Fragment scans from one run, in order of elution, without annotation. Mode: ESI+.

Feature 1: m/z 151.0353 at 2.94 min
111.968 | 100; 70.942 | 52; 129.979 | 28; 88.952 | 18; 71.952 | 17;
70.958 | 9; 71.941 | 6; 112.966 | 5

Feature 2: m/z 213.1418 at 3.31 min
149.940 | 100; 131.930 | 79; 172.956 | 34; 213.142 | 33; 90.903 | 14;
145.043 | 11; 129.048 | 10; 195.131 | 7; 163.956 | 6; 141.000 | 6

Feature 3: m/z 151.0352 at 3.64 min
111.968 | 100; 70.942 | 51; 129.979 | 30; 71.952 | 27; 88.952 | 18;
70.958 | 11; 112.966 | 8; 71.941 | 6; 88.968 | 3

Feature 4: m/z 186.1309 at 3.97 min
84.960 | 100; 121.966 | 78; 88.022 | 39; 144.982 | 29; 163.115 | 22;
116.997 | 19; 93.037 | 11; 79.021 | 9; 61.011 | 8; 102.970 | 7

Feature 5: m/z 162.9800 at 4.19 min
100.024 | 100; 139.982 | 74; 121.958 | 64; 82.014 | 34; 118.035 | 30;
123.040 | 28; 140.030 | 24; 116.966 | 23; 80.945 | 16; 80.932 | 12

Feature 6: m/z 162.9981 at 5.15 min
100.024 | 100; 121.958 | 71; 139.982 | 39; 82.014 | 34; 123.040 | 26;
118.035 | 25; 140.030 | 20; 80.932 | 13; 116.966 | 11; 139.969 | 11

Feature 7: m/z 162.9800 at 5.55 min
100.024 | 100; 121.958 | 80; 82.014 | 30; 123.040 | 28; 118.035 | 28;
139.982 | 27; 140.030 | 17; 80.932 | 14; 139.968 | 12; 141.051 | 9

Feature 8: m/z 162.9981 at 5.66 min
100.024 | 100; 121.958 | 97; 82.014 | 30; 123.040 | 28; 139.982 | 26;
118.035 | 25; 80.931 | 17; 140.030 | 14; 139.968 | 12; 141.051 | 10

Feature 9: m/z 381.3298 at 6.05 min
381.330 | 100; 145.043 | 21; 129.048 | 12; 301.215 | 6; 362.989 | 6;
250.968 | 5; 324.081 | 5; 69.060 | 4; 53.977 | 4; 52.021 | 4

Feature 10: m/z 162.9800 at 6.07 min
100.024 | 100; 121.958 | 99; 82.014 | 29; 123.040 | 26; 118.035 | 26;
139.982 | 23; 80.931 | 18; 139.968 | 14; 140.030 | 12; 140.972 | 10

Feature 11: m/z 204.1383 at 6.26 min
113.964 | 100; 204.138 | 41; 131.974 | 29; 121.958 | 27; 154.990 | 26;
72.937 | 6; 139.982 | 6; 139.969 | 4; 163.051 | 4; 162.984 | 3

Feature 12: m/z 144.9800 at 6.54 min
121.966 | 100; 62.929 | 22; 144.982 | 18; 103.956 | 14; 122.019 | 5

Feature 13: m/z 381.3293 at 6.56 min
381.330 | 100; 129.048 | 25; 145.043 | 19; 347.289 | 5; 321.790 | 3;
156.907 | 3; 63.057 | 3

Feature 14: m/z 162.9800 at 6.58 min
121.958 | 100; 100.024 | 78; 105.034 | 33; 82.014 | 25; 118.035 | 21;
123.040 | 21; 80.931 | 16; 139.968 | 10; 139.982 | 9; 140.973 | 9

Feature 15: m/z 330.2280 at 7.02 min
171.014 | 100; 153.003 | 31; 239.113 | 29; 266.872 | 12; 242.906 | 11;
224.896 | 11; 155.019 | 10; 283.845 | 9; 289.202 | 8; 223.118 | 7

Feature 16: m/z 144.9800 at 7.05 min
121.966 | 100; 62.930 | 23; 103.956 | 16; 144.982 | 16

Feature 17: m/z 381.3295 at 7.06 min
381.330 | 100; 129.048 | 18; 145.043 | 17; 363.321 | 5; 131.027 | 3;
80.948 | 3; 163.115 | 2; 85.973 | 1; 102.957 | 1

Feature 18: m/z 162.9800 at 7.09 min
121.958 | 100; 100.024 | 63; 82.014 | 22; 123.041 | 21; 118.035 | 20;
80.932 | 19; 139.968 | 14; 113.964 | 11; 140.972 | 9; 122.071 | 8

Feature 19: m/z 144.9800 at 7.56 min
121.966 | 100; 62.929 | 23; 103.956 | 20; 144.982 | 15

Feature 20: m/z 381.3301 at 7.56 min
381.330 | 100; 145.043 | 25; 129.048 | 20; 363.320 | 9; 80.948 | 2;
131.027 | 2; 347.288 | 2; 143.082 | 2; 250.240 | 1; 314.090 | 1

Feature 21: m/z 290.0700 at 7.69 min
267.059 | 100; 125.998 | 22; 163.018 | 12; 265.043 | 12; 80.948 | 9;
166.970 | 8; 198.860 | 6; 165.076 | 6; 277.044 | 6; 269.912 | 6

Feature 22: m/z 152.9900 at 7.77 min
88.004 | 100; 111.020 | 90; 89.002 | 73; 112.018 | 67; 111.968 | 44;
97.010 | 36; 98.007 | 21; 70.942 | 20; 115.964 | 18; 112.967 | 15

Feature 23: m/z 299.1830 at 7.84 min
299.183 | 100; 80.948 | 11; 193.840 | 7; 68.050 | 7

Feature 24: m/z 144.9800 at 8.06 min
121.966 | 100; 62.929 | 23; 103.956 | 22; 144.982 | 15; 131.962 | 3

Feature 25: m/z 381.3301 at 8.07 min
381.330 | 100; 145.043 | 20; 129.048 | 16; 363.320 | 5; 365.297 | 5;
347.289 | 2; 131.027 | 2; 80.948 | 1; 113.853 | 1

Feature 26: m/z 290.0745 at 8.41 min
267.059 | 100; 290.074 | 39; 163.018 | 18; 265.043 | 16; 166.971 | 7;
125.997 | 7; 242.249 | 5; 80.948 | 4

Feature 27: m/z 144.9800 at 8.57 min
121.966 | 100; 103.956 | 24; 62.929 | 24; 144.982 | 14; 131.962 | 4

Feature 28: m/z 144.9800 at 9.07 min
121.966 | 100; 103.956 | 25; 62.929 | 23; 144.982 | 13; 131.962 | 4

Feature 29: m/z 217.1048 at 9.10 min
217.105 | 100; 153.937 | 44; 135.926 | 35; 176.953 | 21; 151.939 | 12;
133.929 | 8; 174.956 | 6; 80.948 | 6; 152.938 | 4; 171.947 | 3

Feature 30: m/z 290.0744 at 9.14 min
267.058 | 100; 121.966 | 53; 290.074 | 44; 265.043 | 29; 144.982 | 26;
163.018 | 8; 139.922 | 8; 288.057 | 7; 125.998 | 7; 211.794 | 6

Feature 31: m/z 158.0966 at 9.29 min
158.096 | 100; 102.091 | 28; 117.959 | 18; 135.982 | 18; 121.966 | 11;
57.070 | 6; 76.933 | 6; 62.929 | 5; 135.970 | 5; 90.977 | 4

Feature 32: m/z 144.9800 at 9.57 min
121.966 | 100; 62.929 | 23; 103.956 | 21; 144.982 | 15; 131.962 | 3

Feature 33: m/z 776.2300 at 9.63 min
91.057 | 100; 299.061 | 96; 355.070 | 95; 73.047 | 67; 285.009 | 65;
359.028 | 54; 225.043 | 36; 167.055 | 35; 223.064 | 33; 114.073 | 26

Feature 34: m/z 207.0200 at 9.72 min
115.964 | 100; 133.975 | 22; 156.991 | 20; 184.001 | 9; 165.991 | 7;
207.018 | 6; 116.972 | 5; 129.980 | 3

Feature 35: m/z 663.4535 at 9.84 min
495.266 | 100; 439.204 | 58; 551.328 | 50; 383.141 | 46; 57.070 | 34;
327.077 | 28; 607.391 | 24; 115.964 | 8; 440.206 | 6; 131.924 | 5

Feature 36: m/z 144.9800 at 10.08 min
121.966 | 100; 103.956 | 23; 62.929 | 22; 144.982 | 14; 131.962 | 3

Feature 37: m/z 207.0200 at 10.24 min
115.964 | 100; 133.975 | 21; 156.991 | 21; 184.001 | 9; 165.991 | 7;
207.017 | 6; 116.972 | 5

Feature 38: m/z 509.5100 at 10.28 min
282.279 | 100; 254.247 | 85; 281.295 | 29; 253.264 | 22; 271.274 | 10;
310.310 | 9; 299.306 | 8; 226.217 | 8; 128.141 | 5; 268.020 | 5

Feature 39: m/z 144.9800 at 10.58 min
121.966 | 100; 62.929 | 24; 103.956 | 21; 144.982 | 16; 131.962 | 3

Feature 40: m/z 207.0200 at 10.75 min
115.964 | 100; 156.991 | 22; 133.975 | 20; 184.002 | 9; 165.991 | 6;
207.018 | 5; 116.973 | 4

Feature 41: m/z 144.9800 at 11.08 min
121.966 | 100; 62.929 | 22; 103.956 | 21; 144.982 | 15

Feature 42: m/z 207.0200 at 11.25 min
115.964 | 100; 133.975 | 21; 156.991 | 21; 184.002 | 8; 165.991 | 6;
207.018 | 5; 116.973 | 5

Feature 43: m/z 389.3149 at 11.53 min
389.315 | 100; 115.964 | 64; 156.991 | 12; 133.975 | 9; 325.977 | 8;
376.323 | 7; 335.915 | 7; 81.882 | 6

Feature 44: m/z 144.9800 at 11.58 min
121.966 | 100; 103.956 | 22; 62.930 | 22; 144.982 | 15; 131.962 | 4

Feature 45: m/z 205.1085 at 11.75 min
113.964 | 100; 154.990 | 29; 131.974 | 28; 72.937 | 8; 205.109 | 7;
163.098 | 4

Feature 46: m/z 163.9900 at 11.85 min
121.958 | 100; 123.955 | 61; 113.964 | 54; 100.024 | 43; 80.931 | 23;
131.974 | 17; 140.973 | 17; 72.937 | 15; 82.014 | 14; 139.968 | 13

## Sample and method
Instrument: Q Exactive
Run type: blank
Method: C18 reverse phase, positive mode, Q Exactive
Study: ONR Primary - plasma
